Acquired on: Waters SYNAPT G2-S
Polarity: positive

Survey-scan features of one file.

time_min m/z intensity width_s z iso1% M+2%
13.19 859.555 2.7e3 32 - - -
13.19 855.554 2.4e3 54 - - -
13.19 716.476 2.2e3 42 - - -
13.19 465.355 2.1e3 134 - - -
13.19 762.553 1.9e3 16 - - -
13.19 599.404 1.8e3 32 - - -
13.19 509.381 1.5e3 79 - - -
13.19 875.596 1.5e3 22 - - -
13.23 831.539 6.9e3 26 1 33 -
13.23 602.519 6.4e3 125 - - -
13.23 775.567 5.9e3 92 1 67 -
13.23 833.550 3.3e3 34 - - -
13.23 583.429 2.7e3 48 - - -
13.23 810.594 2.6e3 22 - - -
13.23 769.518 2.6e3 98 - - -
13.23 837.542 2.0e3 24 - - -
13.29 654.491 3.7e3 36 1 57 -
13.29 805.575 3.6e3 147 - - -
13.29 712.528 3.3e3 60 - - -
13.29 522.595 3.0e3 16 - - -
13.29 578.474 2.9e3 28 - - -
13.29 796.584 2.9e3 78 - - -
13.29 810.601 2.8e3 96 - - -
13.29 802.549 2.4e3 124 - - -
13.29 151.097 2.4e3 72 - - -
13.29 915.594 2.3e3 18 - - -
13.29 153.113 2.2e3 86 - - -
13.29 636.552 2.2e3 78 - - -
13.29 783.567 2.0e3 20 - - -
13.29 955.680 2.0e3 36 - - -
13.29 705.483 1.9e3 22 - - -
13.29 861.600 1.9e3 58 - - -
13.29 945.659 1.9e3 36 - - -
13.29 834.571 1.8e3 42 - - -
13.29 891.593 1.7e3 28 - - -
13.29 849.605 1.6e3 18 - - -
13.29 1003.659 1.6e3 20 - - -
13.29 627.459 1.6e3 46 - - -
13.29 845.514 1.6e3 14 - - -
13.29 666.490 1.5e3 24 - - -
